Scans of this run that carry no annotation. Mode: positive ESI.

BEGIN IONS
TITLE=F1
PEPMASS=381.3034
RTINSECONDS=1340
363.2931 100
346.2689 45
381.2990 24
344.2655 6
345.2682 6
204.1277 6
130.0740 6
228.1771 6
183.1043 5
249.2156 5
158.1016 5
165.0803 5
229.1845 5
156.0847 5
275.1948 4
148.0768 4
147.0823 4
175.0751 4
72.0820 4
67.0553 4
129.0675 4
361.2842 3
END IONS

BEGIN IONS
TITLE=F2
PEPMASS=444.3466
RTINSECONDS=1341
372.2051 100
354.2022 81
366.2901 66
426.3275 53
70.0669 47
261.2284 42
77.0384 8
END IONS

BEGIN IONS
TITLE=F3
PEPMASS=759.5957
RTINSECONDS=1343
380.3003 100
379.2960 58
381.2976 56
362.2905 18
361.2818 15
345.2662 7
401.2860 7
381.2596 7
363.2860 4
363.3016 4
344.2591 4
282.0427 4
379.2564 3
290.2090 3
430.0849 3
417.2750 3
381.2384 3
365.2507 2
281.0466 2
145.1015 2
346.2510 2
345.2515 2
END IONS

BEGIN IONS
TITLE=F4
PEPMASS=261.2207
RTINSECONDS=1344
160.9914 100
97.9689 62
86.0989 59
56.9683 48
144.9978 19
END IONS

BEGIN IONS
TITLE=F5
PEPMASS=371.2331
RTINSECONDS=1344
266.9988 100
250.9678 40
355.0712 34
73.0484 30
281.0531 15
248.9872 15
265.0191 12
222.9366 8
129.0549 6
268.9782 5
207.0311 5
178.9666 5
133.0132 5
147.0633 4
111.0441 3
252.9438 3
205.0139 3
285.0155 2
149.0439 2
190.9988 2
206.9958 2
192.9788 2
END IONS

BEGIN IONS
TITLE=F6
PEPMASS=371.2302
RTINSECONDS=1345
266.9976 100
250.9669 47
355.0686 36
73.0487 32
281.0508 20
248.9873 16
265.0158 11
222.9362 7
129.0539 7
207.0313 5
133.0140 5
268.9781 4
101.0607 4
178.9629 4
205.0155 4
147.0652 3
111.0449 3
149.0425 3
285.0045 2
339.0366 2
206.9991 2
354.2260 2
END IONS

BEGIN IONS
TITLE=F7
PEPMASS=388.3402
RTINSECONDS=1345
266.9995 100
355.0705 93
250.9642 36
73.0480 20
248.9855 17
281.0532 13
265.0201 13
129.0536 13
280.2380 12
371.1025 10
111.0438 7
271.2361 5
222.9328 5
101.0589 5
93.0691 4
147.0644 4
83.0513 4
285.0179 3
275.1988 3
205.0276 3
71.0865 3
69.0723 3
END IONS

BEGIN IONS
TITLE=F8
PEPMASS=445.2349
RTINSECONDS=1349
445.2344 100
399.2365 89
311.1336 43
283.1283 17
341.0226 16
135.0132 12
285.1551 7
147.0640 7
84.9609 7
153.0407 5
324.9906 5
73.0484 4
369.1793 3
367.1619 3
329.1367 3
END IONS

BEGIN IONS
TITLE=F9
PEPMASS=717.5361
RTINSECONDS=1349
361.2815 100
290.2133 14
344.2576 11
302.2121 8
344.2384 4
361.2480 3
END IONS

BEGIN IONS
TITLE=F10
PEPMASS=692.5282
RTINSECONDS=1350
362.2905 100
361.2865 90
344.2615 6
345.2709 5
245.1933 4
345.2492 3
273.1821 2
646.1459 2
148.0828 2
370.2035 2
290.2077 2
344.2405 2
281.0790 1
256.1701 1
200.0992 1
343.2695 1
176.1181 1
END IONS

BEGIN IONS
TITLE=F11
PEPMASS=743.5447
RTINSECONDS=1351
383.2678 100
361.2908 13
353.2184 12
365.3256 7
361.2737 5
395.2048 2
369.2104 2
413.2114 2
383.3153 2
344.2673 2
344.2404 2
383.1530 1
END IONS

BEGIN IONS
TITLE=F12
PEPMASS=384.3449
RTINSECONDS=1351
366.3209 100
349.2921 84
72.0829 10
331.2932 5
82.0740 4
73.0853 4
67.0548 3
227.0364 3
348.2966 3
289.2414 3
91.0538 3
260.1977 3
126.0918 2
150.1297 2
129.0710 2
70.0658 2
366.1772 2
93.0677 2
55.9343 1
184.0183 1
121.1020 1
81.0726 1
END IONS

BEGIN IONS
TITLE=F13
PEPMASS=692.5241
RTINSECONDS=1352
362.2876 100
361.2849 93
345.2676 13
290.2127 12
274.1960 5
255.1708 5
344.2644 5
176.0774 4
344.2541 4
206.1271 3
345.2546 2
274.1839 2
153.0697 2
147.0796 2
245.1900 2
364.2919 2
273.1835 1
END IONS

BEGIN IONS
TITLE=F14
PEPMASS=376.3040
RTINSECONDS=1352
217.0732 100
331.1692 82
199.0710 74
218.0859 67
334.1614 62
295.2111 58
295.2281 58
267.0707 55
270.9861 37
135.1165 26
359.2524 21
171.0989 15
149.9751 14
127.0508 13
END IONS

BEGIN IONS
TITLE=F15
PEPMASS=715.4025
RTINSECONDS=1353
385.1677 100
715.4053 87
367.1572 56
349.1481 51
227.0363 43
361.2899 22
386.1732 14
350.1533 9
239.0325 9
368.1575 8
257.0479 7
588.3170 7
332.1368 7
588.2906 6
697.4142 6
245.0542 6
255.0326 5
237.0198 5
354.2272 5
253.0460 4
697.3874 4
570.2926 4
END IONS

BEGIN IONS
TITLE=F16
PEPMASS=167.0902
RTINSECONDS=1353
84.9577 100
79.0527 19
71.9488 13
71.9549 10
77.0372 9
56.9663 8
51.0270 5
END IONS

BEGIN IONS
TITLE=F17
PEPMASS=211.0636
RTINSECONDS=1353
169.0766 100
70.0702 46
115.0530 45
154.0700 21
86.0984 19
193.0718 14
193.0860 14
167.0655 13
141.0538 12
135.0123 12
126.9553 11
56.9673 11
153.0679 8
57.0740 8
67.0571 5
98.0617 5
96.0544 3
END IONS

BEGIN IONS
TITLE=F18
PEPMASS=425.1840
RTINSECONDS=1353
335.2220 100
227.0347 65
353.2352 23
366.1487 18
209.0305 14
195.0998 13
338.1492 13
384.1718 10
240.0378 8
225.0260 8
182.0384 8
241.0196 7
179.0149 6
228.0471 6
353.2103 6
235.1330 5
245.0574 4
207.0144 4
111.9675 4
387.1636 3
168.9953 3
312.0903 3
END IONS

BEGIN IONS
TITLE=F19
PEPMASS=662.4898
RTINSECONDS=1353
155.1075 100
173.1196 44
156.1115 42
109.1051 10
174.1251 8
277.2083 8
173.1093 6
361.2839 6
278.2150 4
296.2180 3
137.0979 2
END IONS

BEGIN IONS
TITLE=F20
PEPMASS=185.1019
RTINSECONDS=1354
56.9675 100
57.9378 66
110.9796 49
132.9926 46
71.9507 45
58.9421 41
82.9778 36
119.0159 29
108.9919 28
65.0453 27
169.0705 26
60.0440 21
55.0556 20
53.0445 19
67.0559 16
135.0180 15
114.9513 14
105.0039 14
84.9583 12
53.9814 5
END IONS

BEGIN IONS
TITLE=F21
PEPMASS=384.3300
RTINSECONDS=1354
366.3129 100
349.2918 91
72.0826 18
366.3373 11
348.2960 9
79.0574 7
331.2911 6
322.1362 6
268.1256 6
150.1331 6
59.0530 4
55.9361 4
82.0686 4
73.0864 4
121.0638 4
237.0373 4
206.1017 2
198.0316 2
180.1405 2
123.1159 1
113.9767 1
END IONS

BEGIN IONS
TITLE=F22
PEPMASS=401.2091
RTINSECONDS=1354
243.0786 100
337.1864 78
243.0914 69
215.0854 62
225.0724 60
225.0589 54
195.0620 51
171.0545 42
197.0763 40
365.1867 38
167.0690 26
213.0680 24
211.0625 18
185.0816 16
181.0907 16
383.1726 16
355.2272 8
179.0757 5
END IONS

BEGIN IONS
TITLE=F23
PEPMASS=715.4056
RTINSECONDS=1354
385.1641 100
227.0322 52
715.4152 46
349.1454 34
367.1552 20
386.1814 11
588.2856 8
228.0459 8
225.0255 7
257.0473 7
386.1568 7
368.1519 7
239.0394 6
355.2472 5
367.1735 5
245.0468 5
331.1360 4
361.2668 4
443.1698 4
413.1636 3
588.3073 3
391.1671 3
END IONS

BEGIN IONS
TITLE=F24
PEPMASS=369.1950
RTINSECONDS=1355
369.1965 100
211.0634 62
333.1720 42
181.0564 21
240.0642 19
351.1786 18
351.1992 11
163.0469 11
165.0587 10
239.0660 10
225.0780 9
110.9751 7
197.0152 7
135.0113 6
111.9807 5
209.0490 5
137.0270 5
108.9969 4
241.0653 4
231.1064 4
229.0785 4
167.0762 4
END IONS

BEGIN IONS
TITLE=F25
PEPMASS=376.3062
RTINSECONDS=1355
286.1339 100
211.0647 86
344.1646 37
END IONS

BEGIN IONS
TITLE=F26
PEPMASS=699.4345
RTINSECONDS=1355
369.1963 100
699.4371 88
211.0611 11
351.1788 9
333.1771 7
387.2163 2
368.0211 1
240.0606 1
333.1579 1
387.1973 1
239.0580 1
END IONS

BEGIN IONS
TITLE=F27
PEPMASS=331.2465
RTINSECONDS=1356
155.1039 100
109.0983 72
98.9809 63
79.0525 41
98.9900 40
133.0989 40
80.9782 31
313.0318 30
84.9577 11
END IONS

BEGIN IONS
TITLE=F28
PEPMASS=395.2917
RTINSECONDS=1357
377.2785 100
359.2750 44
360.2498 28
359.2527 28
335.2184 24
157.0978 21
330.2538 20
237.0850 20
70.0650 18
133.0647 17
203.1078 16
88.0778 16
330.2365 15
245.1814 13
395.2902 11
377.2219 11
175.1098 10
147.0811 9
129.0716 8
217.0828 8
91.0599 8
204.1008 8
END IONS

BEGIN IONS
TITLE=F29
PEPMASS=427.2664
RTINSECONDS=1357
337.2375 100
391.1977 12
369.1862 4
355.2723 2
END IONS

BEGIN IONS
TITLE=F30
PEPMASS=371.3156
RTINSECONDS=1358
266.9985 100
250.9667 53
355.0679 35
73.0487 28
281.0509 21
248.9890 17
222.9369 13
285.0081 8
265.0292 8
129.0563 6
339.0384 6
178.9648 6
149.0473 5
191.0000 4
101.0595 4
268.9753 4
265.0149 4
207.0255 4
133.0133 3
205.0165 3
250.1765 3
111.0495 3
END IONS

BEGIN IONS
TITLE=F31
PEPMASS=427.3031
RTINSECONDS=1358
427.3027 100
337.2318 86
355.2338 8
319.2261 5
363.2314 2
355.2524 2
72.0836 2
END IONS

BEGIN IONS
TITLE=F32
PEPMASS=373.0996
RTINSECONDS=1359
268.9985 100
357.0671 85
252.9667 78
73.0496 50
283.0534 38
266.9921 27
267.9929 23
250.9702 23
341.0391 15
267.0234 15
265.0207 13
202.9990 12
281.0497 10
251.9648 10
250.9868 10
230.0465 9
209.0437 9
75.0471 9
357.0894 8
149.0465 7
149.0629 5
189.1295 3
END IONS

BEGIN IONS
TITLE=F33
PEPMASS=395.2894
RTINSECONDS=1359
377.2852 100
330.2502 46
395.2941 39
360.2665 32
359.2773 29
335.2159 25
377.2507 22
70.0692 16
359.2575 16
280.1774 14
135.0770 13
189.1645 11
273.1903 9
67.0582 9
55.0614 8
237.1252 4
177.0643 4
175.1018 4
121.1026 3
81.0734 3
END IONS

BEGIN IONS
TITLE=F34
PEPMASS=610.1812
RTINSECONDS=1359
355.0697 100
267.0024 69
281.0518 41
400.9952 36
577.1435 25
250.9669 24
221.0790 20
147.0695 15
73.0499 14
281.0364 7
326.9475 5
265.0184 5
221.1017 4
326.9616 4
221.0866 3
341.0091 3
END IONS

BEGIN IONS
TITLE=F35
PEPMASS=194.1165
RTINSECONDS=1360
135.0447 100
107.0489 93
77.0413 42
134.8965 24
58.0703 21
89.0399 19
51.0273 12
55.9334 8
152.9028 6
65.0457 5
98.9724 5
55.0212 5
94.0414 5
80.0563 4
148.0704 4
59.0725 3
136.0736 2
END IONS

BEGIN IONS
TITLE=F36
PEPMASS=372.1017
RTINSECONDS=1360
267.9979 100
251.9702 42
73.0487 39
266.9994 34
356.0550 22
356.0753 21
249.9830 21
250.9662 19
282.0508 19
74.0501 15
248.9844 15
269.9768 13
266.0229 10
265.0195 10
222.9413 10
223.9307 9
133.0150 9
179.9630 8
101.0569 5
208.0307 5
129.0556 5
192.0021 5
END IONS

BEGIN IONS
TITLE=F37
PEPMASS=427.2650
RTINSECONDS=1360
427.2690 100
337.2354 61
337.2084 5
319.2059 2
113.0287 1
315.1106 1
72.0860 1
55.0572 1
END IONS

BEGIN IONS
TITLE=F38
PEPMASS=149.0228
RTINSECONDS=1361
65.0400 100
98.9608 65
80.0451 46
121.0245 43
93.0314 26
93.0378 21
71.9303 19
59.0508 17
80.0282 13
68.0530 12
67.0552 9
133.0116 9
79.0574 7
56.9667 6
END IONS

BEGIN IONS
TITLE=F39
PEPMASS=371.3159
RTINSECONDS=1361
266.9987 100
250.9670 39
355.0687 28
73.0487 25
248.9912 19
281.0523 15
265.0181 11
178.9633 8
222.9350 6
149.0441 6
207.0316 5
190.9971 5
268.9747 5
129.0568 5
265.0281 5
133.0100 5
206.9892 4
278.9748 4
111.0453 3
101.0599 3
339.0310 2
192.9691 2
END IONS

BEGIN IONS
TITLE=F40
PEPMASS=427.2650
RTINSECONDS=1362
337.2359 100
427.2659 90
319.2260 6
226.0453 5
186.0562 3
END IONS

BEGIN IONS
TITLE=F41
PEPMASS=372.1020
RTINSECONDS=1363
268.0006 100
356.0723 61
251.9686 41
73.0486 38
267.0008 36
282.0555 32
250.9702 23
265.0184 20
266.0214 17
223.9366 12
355.1261 11
249.9978 10
165.0892 9
149.0457 9
281.0389 9
206.9909 7
133.0146 7
286.0148 7
252.0040 6
74.0525 6
222.9454 6
355.0992 6
END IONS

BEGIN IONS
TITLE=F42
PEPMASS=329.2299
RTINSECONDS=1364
98.9860 100
179.1081 38
293.1958 38
174.9852 38
131.0836 22
141.1284 19
311.2595 17
121.0677 14
80.9724 11
105.0668 10
161.0920 8
56.9673 7
109.1054 7
151.1163 6
107.0840 5
177.1339 4
95.0899 3
67.0553 3
END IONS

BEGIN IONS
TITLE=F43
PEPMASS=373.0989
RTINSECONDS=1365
268.9946 100
252.9636 50
357.0755 44
283.0439 28
73.0506 27
266.9935 21
357.0585 17
267.9991 16
267.0238 15
250.9856 14
209.0274 10
250.9677 9
75.0457 9
74.0484 9
252.9802 8
224.9417 8
192.9946 6
180.9699 6
290.9513 6
149.0472 5
123.1228 5
131.0842 4
END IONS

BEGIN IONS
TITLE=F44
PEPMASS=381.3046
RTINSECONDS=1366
321.2199 100
363.2822 86
363.2988 86
381.3076 54
231.2090 42
316.2611 37
130.0740 32
81.0751 25
321.2537 25
346.2649 19
157.1046 17
207.1198 10
72.0842 6
END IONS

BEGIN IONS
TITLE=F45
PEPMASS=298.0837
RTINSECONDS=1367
266.0206 100
282.0486 80
249.9866 56
192.9823 38
248.9843 34
208.0350 22
203.9948 18
195.1297 17
192.0006 17
73.0508 16
67.0586 15
191.0018 15
79.0586 11
81.0708 8
74.0468 8
150.1347 8
280.2410 5
END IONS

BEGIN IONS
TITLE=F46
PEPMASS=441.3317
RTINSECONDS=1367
369.1964 100
423.3289 96
211.0648 61
351.1916 39
441.3368 33
348.2896 29
67.0535 9
END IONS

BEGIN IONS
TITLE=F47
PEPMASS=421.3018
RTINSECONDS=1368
421.3012 100
339.1936 16
226.0633 5
110.1064 4
171.0996 3
278.2157 3
156.1174 3
150.1348 3
81.0715 2
END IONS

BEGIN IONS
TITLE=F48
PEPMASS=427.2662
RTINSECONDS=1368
427.2619 100
337.2344 49
319.2123 4
113.0167 2
381.2092 2
234.1465 1
160.9782 1
355.2335 1
86.1024 1
END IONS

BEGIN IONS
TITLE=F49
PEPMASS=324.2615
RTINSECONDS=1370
201.0465 100
149.0211 79
306.2461 41
271.1736 39
279.0867 29
149.0895 22
279.1043 20
84.9603 5
82.9894 5
END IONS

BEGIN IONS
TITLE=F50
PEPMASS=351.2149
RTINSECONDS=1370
188.0789 100
163.1105 93
259.1719 88
72.0813 21
91.0493 12
END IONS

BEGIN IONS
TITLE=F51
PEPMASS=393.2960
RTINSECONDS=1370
393.2927 100
311.1593 13
149.0240 9
150.0171 6
150.0282 6
335.1972 5
242.0145 4
END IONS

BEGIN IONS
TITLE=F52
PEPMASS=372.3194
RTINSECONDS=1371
267.9977 100
251.9652 84
267.0020 59
356.0659 55
250.9633 49
282.0502 49
73.0470 42
249.9889 40
129.0507 23
248.9853 22
223.9409 13
74.0513 13
281.0499 13
355.1152 10
222.9378 9
266.0257 9
207.9964 8
205.0108 5
178.9621 5
149.0412 5
148.0659 5
147.0694 5
END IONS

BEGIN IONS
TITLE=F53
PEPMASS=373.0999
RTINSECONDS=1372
268.9970 100
357.0788 37
252.9716 33
73.0486 32
252.9551 23
357.0634 22
283.0583 21
250.9777 18
267.0010 14
248.9919 12
268.0027 10
251.9671 10
121.0955 10
266.9820 8
266.0253 8
165.0637 7
287.0191 6
93.0687 6
250.9624 4
224.9240 4
180.9622 3
74.0452 3
END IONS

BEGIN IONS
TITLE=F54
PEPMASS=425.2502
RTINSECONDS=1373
425.2532 100
353.2340 85
195.1024 15
335.2014 13
335.2311 8
335.2135 6
END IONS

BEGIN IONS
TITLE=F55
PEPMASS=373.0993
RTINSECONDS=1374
268.9935 100
357.0705 82
252.9705 58
73.0478 37
250.9817 34
267.9992 33
267.0083 27
283.0560 25
266.9887 18
178.9666 17
270.9650 16
251.9756 15
341.0491 12
193.0029 11
269.9794 8
267.0263 8
149.0632 8
254.9303 8
250.9637 7
210.0629 7
209.0292 7
74.0512 7
END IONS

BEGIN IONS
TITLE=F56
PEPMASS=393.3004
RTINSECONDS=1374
375.3079 100
149.0266 21
273.1772 17
255.1703 14
150.0326 8
147.0769 8
245.1853 8
163.1159 7
86.0933 4
79.0562 3
95.0871 2
END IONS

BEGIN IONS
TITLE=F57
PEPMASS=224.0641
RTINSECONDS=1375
208.0311 100
191.9991 83
134.0131 22
163.9679 12
207.0262 12
191.0016 10
165.9875 10
133.0148 7
120.0001 6
176.9674 6
137.9638 6
75.0265 6
190.9873 5
191.0282 5
190.0231 5
76.0302 4
73.0480 3
67.9370 2
210.0076 2
150.0870 1
84.9602 1
END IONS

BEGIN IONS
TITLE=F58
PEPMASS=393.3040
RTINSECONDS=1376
375.3049 100
375.2841 67
149.0238 50
150.0316 31
375.2244 24
143.0822 23
227.1759 21
274.2172 21
175.0913 21
255.1815 20
161.0990 20
147.0784 19
217.1631 19
151.0275 15
175.0848 12
201.1725 9
163.0717 8
67.0518 8
115.0586 7
263.2118 5
105.0667 3
86.0957 3
END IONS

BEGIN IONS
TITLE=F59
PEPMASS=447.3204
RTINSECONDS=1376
100.0754 100
331.1310 55
331.1569 55
149.0228 43
97.0881 39
140.1107 24
73.0489 17
157.1266 13
140.0999 12
END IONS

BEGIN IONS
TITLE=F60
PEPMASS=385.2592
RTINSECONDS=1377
367.1557 100
241.0525 45
277.2119 22
295.2197 20
253.0536 17
349.1458 15
253.0402 12
241.1951 12
199.1489 11
253.0286 8
126.9813 6
81.0698 6
55.0557 2
END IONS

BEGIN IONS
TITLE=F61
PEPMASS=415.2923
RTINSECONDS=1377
415.2951 100
351.1902 99
369.1950 60
225.0827 45
237.0723 35
351.1767 18
333.1772 9
369.1679 5
END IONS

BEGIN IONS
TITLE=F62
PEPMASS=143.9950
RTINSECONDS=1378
84.9615 100
115.0512 65
128.0488 58
57.9381 49
70.0645 48
77.0414 45
98.0593 35
51.0289 34
127.0530 29
55.9361 19
55.0604 19
91.0560 18
71.9561 16
57.0749 14
56.9673 14
70.0713 11
58.9454 7
98.9583 6
84.0845 6
55.9610 5
END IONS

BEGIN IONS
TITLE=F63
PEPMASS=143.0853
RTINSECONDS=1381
60.9868 100
128.0581 57
56.9428 25
84.9563 14
71.9614 9
55.9446 8
98.9751 5
57.9343 4
54.9855 4
END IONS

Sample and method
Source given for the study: vinegar
Acquired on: Agilent 5977B,  TripleTOF5600
Material: commercial vinegar
Study: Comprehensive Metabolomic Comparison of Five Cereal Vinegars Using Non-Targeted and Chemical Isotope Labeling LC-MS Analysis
